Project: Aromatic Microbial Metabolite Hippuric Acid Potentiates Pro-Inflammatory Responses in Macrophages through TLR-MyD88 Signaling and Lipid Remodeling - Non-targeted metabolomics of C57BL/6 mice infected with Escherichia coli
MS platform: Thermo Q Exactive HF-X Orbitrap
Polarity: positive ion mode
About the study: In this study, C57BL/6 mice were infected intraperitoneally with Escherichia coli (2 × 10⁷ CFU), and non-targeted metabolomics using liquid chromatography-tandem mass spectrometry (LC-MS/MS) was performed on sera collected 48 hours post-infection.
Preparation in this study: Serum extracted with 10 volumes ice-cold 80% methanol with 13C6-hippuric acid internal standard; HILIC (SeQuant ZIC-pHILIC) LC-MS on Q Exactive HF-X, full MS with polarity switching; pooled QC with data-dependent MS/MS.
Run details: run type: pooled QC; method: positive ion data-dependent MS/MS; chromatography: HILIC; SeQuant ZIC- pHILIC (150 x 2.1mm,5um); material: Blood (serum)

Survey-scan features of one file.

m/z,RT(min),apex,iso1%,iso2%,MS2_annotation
441.7888,1.39,8.3e6,60,-,
297.0831,1.41,1.5e7,6,13,
159.0769,1.41,8.1e6,6,-,C6H11N2O3+
223.0643,1.42,2.9e7,6,8,
300.1994,1.42,2.4e7,33,-,
149.0238,1.43,1.0e7,-,-,
482.3236,1.45,1.4e7,27,4,
454.2921,1.45,9.8e6,22,3,C23H40N3O6+
325.1401,1.45,8.2e6,16,-,C15H21N2O6+
243.1835,1.49,1.9e7,28,-,
316.2125,1.67,1.4e7,18,-,C16H30NO5+
212.0956,1.67,1.2e7,-,-,
526.2938,1.73,1.1e7,28,6,C27H45NO7P+
502.2937,1.77,8.9e6,27,-,
568.3408,1.78,9.1e7,32,-,LPC 22:6; C30H50NO7P [M+H]+
302.1967,1.79,1.2e7,19,-,C15H28NO5+
524.3719,1.82,2.6e8,29,5,LPC 18:0; C26H54NO7P [M+H]+
544.3408,1.82,1.1e8,30,3,
546.3567,1.82,2.4e7,-,-,LPC 20:3; C28H52NO7P [M+H]+
522.3565,1.84,1.5e8,29,-,
542.3250,1.84,1.5e7,30,6,C26H50NNaO7P+
57.8145,1.84,1.2e7,-,-,
510.3566,1.84,1.1e7,28,5,
184.0737,1.84,9.0e6,-,-,C5H15NO4P+
55.1479,1.85,1.8e7,-,-,
520.3409,1.86,4.8e8,29,-,LPC 18:2; C26H50NO7P [M+H]+
496.3407,1.88,7.4e8,27,4,LPC 16:0; C24H50NO7P [M+H]+
57.8147,1.88,1.2e7,-,-,
57.8150,1.88,1.0e7,-,-,
55.1482,1.89,1.9e7,-,-,
55.1483,1.89,1.6e7,-,-,
216.1963,1.89,9.8e6,15,-,C12H26NO2+
494.3253,1.90,1.9e7,25,29,
55.1485,1.93,1.1e7,-,-,
174.1493,1.94,1.1e7,-,-,C9H20NO2+
192.1600,1.95,1.0e8,9,-,Triisopropanolamine; C9H21NO3 [M+H]+
195.1232,1.95,3.0e7,7,-,
151.0969,1.97,3.3e7,6,-,C6H15O4+
168.1235,1.97,2.2e7,-,-,
114.0917,1.97,1.5e7,-,-,
